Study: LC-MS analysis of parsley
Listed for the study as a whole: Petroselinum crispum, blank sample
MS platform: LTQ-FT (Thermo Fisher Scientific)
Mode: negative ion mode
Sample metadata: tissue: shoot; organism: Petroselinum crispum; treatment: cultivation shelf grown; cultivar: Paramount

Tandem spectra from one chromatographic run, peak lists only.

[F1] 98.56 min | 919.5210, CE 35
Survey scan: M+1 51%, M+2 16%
peak 413.3218 7
peak 431.3456 9
peak 487.3662 11
peak 505.3467 16
peak 506.4003 6
peak 755.5329 4
peak 773.5375 100
peak 774.5325 55

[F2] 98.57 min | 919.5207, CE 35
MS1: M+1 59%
peak 413.3136 7
peak 431.3149 10
peak 487.3590 9
peak 505.4075 17
peak 755.5062 4
peak 773.5246 100

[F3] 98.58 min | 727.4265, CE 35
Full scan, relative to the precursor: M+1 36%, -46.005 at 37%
peak 291.2408 34
peak 339.1506 14
peak 369.0073 26
peak 405.3364 69
peak 449.3189 14
peak 580.6740 16
peak 609.4510 36
peak 662.9417 14
peak 667.2872 36
peak 709.5977 100

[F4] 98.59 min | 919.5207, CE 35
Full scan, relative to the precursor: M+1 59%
peak 413.4145 6
peak 431.2542 7
peak 487.3949 10
peak 505.4182 19
peak 506.4801 5
peak 755.5762 5
peak 773.4993 100
peak 774.5370 47

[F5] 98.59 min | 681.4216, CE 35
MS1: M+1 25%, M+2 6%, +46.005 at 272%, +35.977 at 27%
peak 211.2353 96
peak 251.2344 100
peak 253.1343 10
peak 417.4922 6
peak 429.2772 53
peak 445.4152 10
peak 447.2196 55
peak 487.2494 12
peak 607.1527 9
peak 663.6526 7

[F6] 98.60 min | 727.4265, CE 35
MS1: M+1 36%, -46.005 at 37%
peak 277.2388 100
peak 278.2698 19
peak 291.2654 9
peak 405.3557 43
peak 450.3760 9
peak 667.4131 14
peak 682.5286 21
peak 691.1391 9
peak 709.3561 37
peak 710.5233 31

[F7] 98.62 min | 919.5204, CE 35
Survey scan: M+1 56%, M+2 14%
peak 413.3252 6
peak 431.3536 8
peak 487.4380 9
peak 505.3853 21
peak 755.5942 5
peak 773.4893 100

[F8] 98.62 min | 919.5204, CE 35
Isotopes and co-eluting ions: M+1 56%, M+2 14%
peak 413.3109 6
peak 431.3210 10
peak 487.3815 12
peak 505.3933 15
peak 506.4396 6
peak 755.4695 6
peak 773.5452 100
peak 774.5317 55

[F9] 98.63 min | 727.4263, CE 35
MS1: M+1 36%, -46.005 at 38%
peak 291.2458 40
peak 405.2935 60
peak 423.1437 27
peak 461.4747 33
peak 609.4971 27
peak 667.0959 56
peak 680.8906 74
peak 691.4398 28
peak 709.4276 100
peak 711.3498 34

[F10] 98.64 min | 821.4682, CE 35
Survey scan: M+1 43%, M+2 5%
peak 289.2258 44
peak 525.1654 8
peak 543.0556 9
peak 757.2836 33
peak 760.5346 8
peak 775.1816 100
peak 784.7906 8
peak 786.5202 21
peak 802.5308 9
peak 803.5178 28

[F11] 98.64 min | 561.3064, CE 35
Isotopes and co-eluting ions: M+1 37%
peak 269.0742 32
peak 307.9964 34
peak 322.1349 28
peak 395.2192 22
peak 485.2676 24
peak 499.3940 34
peak 515.3484 100
peak 517.3361 33
peak 543.4476 38
peak 559.7114 24

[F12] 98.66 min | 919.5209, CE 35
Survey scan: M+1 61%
peak 413.2892 6
peak 431.3515 8
peak 487.3553 11
peak 505.3585 19
peak 755.6253 6
peak 773.5145 100
